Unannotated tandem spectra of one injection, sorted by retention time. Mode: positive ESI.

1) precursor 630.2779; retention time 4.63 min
{264.1023, 999} {386.1622, 263} {386.6638, 108} {347.1075, 86} {265.1041, 77} {387.1651, 49} {245.1297, 48}

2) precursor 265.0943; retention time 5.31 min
{265.0978, 999} {206.0843, 549} {247.0879, 181} {207.0891, 143} {219.0922, 124} {167.0610, 90} {248.0922, 61} {235.0875, 58} {246.0951, 56} {208.0962, 38}

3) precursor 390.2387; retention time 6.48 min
{188.1426, 999} {132.0799, 715} {277.1535, 546} {120.0800, 414} {273.1590, 299} {189.1453, 108} {231.1479, 106} {278.1563, 105} {130.0649, 103} {133.0836, 97}

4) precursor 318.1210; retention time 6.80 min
{300.1147, 999} {318.1257, 589} {301.1168, 245} {108.0554, 81} {231.1235, 74} {146.0346, 73} {163.0618, 67} {120.0439, 42}

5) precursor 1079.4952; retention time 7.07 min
{551.2473, 999} {1079.5039, 336} {552.2510, 265} {533.2371, 123} {251.1377, 53} {553.2524, 52}

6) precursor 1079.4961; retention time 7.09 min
{551.2478, 999} {1079.5051, 345} {552.2505, 300} {533.2363, 122} {251.1367, 63} {553.2544, 44}

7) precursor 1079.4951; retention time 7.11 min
{551.2476, 999} {1079.5032, 361} {552.2510, 307} {533.2374, 116} {553.2540, 44}

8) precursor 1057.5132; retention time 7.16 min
{255.1130, 999} {283.1079, 709} {511.2553, 601} {229.1548, 272} {380.1613, 186} {512.2593, 174} {256.1161, 149} {284.1113, 114} {227.1177, 96} {529.2653, 58}

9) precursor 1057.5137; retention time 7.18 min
{255.1129, 999} {283.1082, 759} {511.2559, 613} {229.1551, 273} {380.1612, 182} {512.2585, 181} {256.1163, 156} {284.1118, 121} {227.1182, 104} {529.2673, 56}

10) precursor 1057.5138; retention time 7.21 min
{255.1129, 999} {283.1078, 739} {511.2554, 613} {229.1552, 273} {380.1613, 194} {512.2577, 188} {256.1165, 162} {227.1175, 113} {284.1109, 112} {529.2670, 66}

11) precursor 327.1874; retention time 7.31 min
{144.0441, 999} {116.0701, 210} {111.9846, 153} {141.0111, 147} {284.0490, 110} {273.0326, 97} {187.0185, 77} {116.0489, 48} {86.0961, 40}

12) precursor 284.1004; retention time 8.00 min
{167.0606, 999} {284.1042, 560} {185.0712, 550} {238.0978, 255} {213.0663, 129} {168.0635, 115} {195.0556, 113} {186.0743, 54} {239.1016, 43}

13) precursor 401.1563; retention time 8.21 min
{119.0486, 999} {266.1294, 470} {167.0598, 176} {267.1315, 161} {294.1245, 146} {185.0709, 139} {195.0546, 129} {120.0515, 105} {91.0539, 88} {213.0651, 75}

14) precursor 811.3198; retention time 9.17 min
{409.1614, 999} {425.1535, 332} {410.1655, 206} {426.1579, 72} {422.2506, 48}

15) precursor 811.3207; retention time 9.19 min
{409.1613, 999} {425.1537, 361} {410.1654, 250} {426.1546, 94} {422.2484, 68}

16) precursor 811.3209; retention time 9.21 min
{409.1606, 999} {425.1520, 420} {410.1644, 210} {426.1429, 98} {422.2517, 67}

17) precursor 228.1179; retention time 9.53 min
{216.6126, 999} {207.6071, 364} {217.1142, 295} {225.6175, 142} {208.1090, 81} {140.0376, 51}

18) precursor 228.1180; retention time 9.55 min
{216.6127, 999} {207.6065, 280} {217.1146, 197} {208.1091, 94} {225.6188, 71} {208.5962, 56} {140.0374, 53}

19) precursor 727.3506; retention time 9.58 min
{374.1633, 999} {183.1495, 631} {326.2084, 603} {398.2431, 415} {211.1441, 332} {727.3593, 324} {375.1650, 229} {402.1570, 196} {612.2947, 172} {116.0710, 147}

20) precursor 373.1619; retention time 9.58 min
{292.2034, 999} {209.1292, 844} {302.1873, 838} {275.1769, 489} {119.0495, 453} {218.1291, 377} {293.1883, 320} {208.1454, 247} {125.0712, 176} {126.0552, 133}

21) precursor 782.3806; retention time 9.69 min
{283.1075, 999} {303.1130, 413} {782.3856, 301} {344.1752, 250} {665.3308, 191} {372.1722, 183} {255.1129, 175} {275.1182, 153} {284.1114, 143} {229.1542, 137}

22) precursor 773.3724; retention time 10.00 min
{331.1304, 999} {387.1921, 892} {385.2380, 184} {388.1955, 180} {332.1342, 147} {175.0152, 111} {275.0669, 74} {231.0781, 67} {386.2406, 62} {321.2384, 41}

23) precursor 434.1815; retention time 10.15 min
{119.0849, 999} {135.0795, 306} {300.1112, 293} {367.1491, 270} {434.1836, 161} {120.0879, 129} {415.2100, 118} {416.2163, 111} {107.0846, 110} {281.1364, 83}

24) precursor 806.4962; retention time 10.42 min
{406.2567, 999} {423.2355, 260} {407.2600, 228} {422.2211, 67} {424.2387, 59} {347.2198, 52}

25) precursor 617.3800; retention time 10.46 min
{272.2585, 999} {226.2529, 976} {273.2620, 152} {346.1342, 147} {227.2565, 141} {348.1307, 57}

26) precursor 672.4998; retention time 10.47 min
{226.2531, 999} {272.2583, 857} {227.2565, 172} {273.2617, 149}

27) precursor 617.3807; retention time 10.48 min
{226.2529, 999} {272.2583, 946} {273.2614, 140} {227.2562, 136} {346.1335, 131} {348.1309, 59}

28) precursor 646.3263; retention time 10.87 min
{646.3286, 999} {195.0732, 505} {398.2295, 99} {152.0313, 81} {221.0526, 72} {570.3122, 64} {161.0317, 52}

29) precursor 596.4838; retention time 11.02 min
{298.2742, 999} {252.2691, 792} {299.2773, 217} {253.2726, 150}

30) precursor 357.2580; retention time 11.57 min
{357.2610, 999} {296.2951, 302} {297.2975, 63} {74.0596, 14} {95.0855, 14}

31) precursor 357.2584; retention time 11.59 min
{357.2611, 999} {296.2949, 506} {297.2979, 100} {95.0851, 26} {109.1012, 22} {83.0850, 21}

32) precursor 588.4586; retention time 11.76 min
{312.2902, 999} {266.2841, 809} {313.2932, 198} {267.2870, 113} {95.0844, 54}

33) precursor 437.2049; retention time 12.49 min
{437.2089, 999} {307.1385, 647} {298.1332, 363} {261.0438, 308} {279.0547, 293} {297.0643, 284} {195.0130, 224} {279.1074, 209} {204.9802, 180} {217.0536, 161}

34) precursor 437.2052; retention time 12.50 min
{437.2088, 999} {307.1377, 792} {298.1323, 440} {261.0434, 373} {279.0543, 327} {279.1067, 271} {297.0654, 267} {195.0128, 225} {204.9808, 224} {217.0534, 166}

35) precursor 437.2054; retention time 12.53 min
{437.2081, 999} {307.1379, 755} {298.1322, 431} {261.0430, 398} {279.0537, 294} {297.0652, 245} {279.1063, 231} {195.0127, 220} {204.9807, 218} {222.9916, 157}

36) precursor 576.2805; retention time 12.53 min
{301.1410, 999} {437.2083, 318} {437.7099, 174} {302.1447, 100} {251.0754, 69} {438.2110, 51} {279.1068, 51} {223.0443, 48} {307.1378, 48}

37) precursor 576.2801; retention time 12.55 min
{301.1408, 999} {437.2082, 303} {437.7100, 160} {302.1442, 102} {251.0754, 60} {438.2110, 50} {307.1382, 42}

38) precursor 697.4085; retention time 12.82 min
{697.4123, 999} {166.0866, 44} {120.0807, 37} {348.2529, 32} {639.4051, 21} {349.2579, 14}

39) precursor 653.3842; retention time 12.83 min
{653.3859, 999} {375.2505, 155} {595.3840, 30} {376.2536, 29} {567.2770, 16} {313.1219, 15} {377.1872, 15}

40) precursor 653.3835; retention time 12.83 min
{653.3868, 999} {375.2507, 176} {595.3799, 47} {376.2528, 37} {313.1191, 15} {377.1860, 13} {567.2778, 13} {181.0248, 12}

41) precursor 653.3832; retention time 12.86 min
{653.3854, 999} {375.2504, 174} {595.3817, 38} {376.2536, 33} {596.3851, 15} {377.1830, 13}

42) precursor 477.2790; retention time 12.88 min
{477.2819, 999} {419.2782, 103} {141.0156, 99} {170.0548, 80} {391.1732, 77} {229.0685, 65} {213.0732, 60} {96.9891, 59} {185.0416, 58} {200.0650, 46}

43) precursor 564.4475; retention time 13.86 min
{428.3338, 999} {428.8361, 527} {295.2252, 229} {429.3365, 142} {311.1901, 137} {283.1950, 105} {329.1999, 92} {133.0644, 72} {293.1793, 56} {301.2150, 50}

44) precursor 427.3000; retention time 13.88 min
{427.3034, 999} {425.2151, 193} {301.2209, 40} {293.1786, 27} {292.2149, 24} {311.1894, 23} {310.2262, 20} {283.1939, 20} {265.1842, 19} {329.2013, 16}

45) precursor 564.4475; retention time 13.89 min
{428.3341, 999} {428.8352, 477} {295.2248, 337} {429.3373, 153} {311.1895, 139} {329.2004, 90} {347.2110, 77} {283.1958, 75} {301.2102, 56} {293.1793, 53}

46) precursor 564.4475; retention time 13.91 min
{428.3335, 999} {428.8349, 543} {295.2246, 461} {429.3363, 177} {311.1898, 163} {329.2011, 111} {283.1944, 93} {293.1790, 67} {301.2101, 62} {347.2114, 60}

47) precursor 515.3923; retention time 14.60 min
{350.2563, 999} {515.3940, 424} {231.1420, 382} {350.7586, 345} {112.0274, 297} {223.0481, 232} {295.1935, 170} {387.2413, 162} {131.0002, 129} {313.2047, 123}

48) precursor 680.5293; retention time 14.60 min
{353.2651, 999} {350.2568, 780} {515.3937, 389} {350.7585, 313} {515.8956, 243} {354.2683, 188} {231.1423, 173} {351.2600, 93} {516.3967, 87}

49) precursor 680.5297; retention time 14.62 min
{353.2654, 999} {350.2571, 774} {515.3947, 369} {350.7587, 332} {515.8969, 232} {354.2690, 165} {231.1421, 137} {351.2604, 93} {516.3979, 88}

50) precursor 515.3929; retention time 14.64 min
{350.2573, 999} {350.7589, 431} {515.3948, 370} {231.1423, 332} {112.0276, 250} {223.0485, 198} {295.1938, 152} {387.2411, 151} {313.2051, 138} {131.0011, 133}

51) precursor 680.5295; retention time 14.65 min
{353.2654, 999} {350.2570, 825} {515.3952, 357} {350.7589, 337} {515.8967, 238} {354.2690, 177} {231.1425, 139} {351.2604, 95} {516.3982, 90}

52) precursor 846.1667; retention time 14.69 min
{350.2571, 999} {350.7588, 432} {515.3948, 385} {515.8968, 237} {351.2602, 109} {516.3976, 91}

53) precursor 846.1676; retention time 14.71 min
{350.2569, 999} {350.7588, 417} {515.3950, 382} {515.8969, 244} {351.2600, 106} {516.3984, 82}

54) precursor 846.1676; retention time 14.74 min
{350.2571, 999} {350.7589, 444} {515.3947, 408} {515.8963, 279} {351.2605, 110} {516.3983, 100}

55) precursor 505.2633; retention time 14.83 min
{136.0518, 999} {505.2661, 365} {124.1117, 288} {138.0488, 204} {209.1290, 83} {123.1157, 67} {137.0559, 53}

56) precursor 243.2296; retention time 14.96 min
{243.2315, 999} {89.0593, 206} {103.0746, 198} {85.1008, 150} {120.0792, 82} {117.0909, 80} {71.0845, 75} {95.0850, 72} {81.0703, 57} {97.1009, 54}

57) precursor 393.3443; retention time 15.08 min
{115.0863, 999} {393.3476, 261} {70.0652, 239} {116.0892, 55}

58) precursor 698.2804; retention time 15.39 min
{159.1166, 999} {622.2820, 419} {698.2869, 206} {174.1402, 183} {433.1182, 151} {607.2589, 150} {160.1210, 139} {623.2838, 132} {635.2909, 132} {551.1992, 109}

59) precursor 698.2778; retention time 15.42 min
{159.1167, 999} {622.2820, 340} {174.1398, 182} {698.2852, 159} {433.1183, 137} {160.1197, 134} {623.2873, 131} {635.2906, 115} {607.2601, 112} {551.1962, 88}

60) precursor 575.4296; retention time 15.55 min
{307.1941, 999} {325.2044, 751} {343.2169, 261} {575.4339, 226} {308.1971, 149} {326.2083, 138}

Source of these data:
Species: Burkholderia
Instrument: impact
Time: 48 h
Genotype: hmgA variant
Medium: LB
Extract: ethyl acetate
Strain: Burkholderia cenocepacia J2315 hmgA variant
Title: Burkholderia trimethoprim LB
Repository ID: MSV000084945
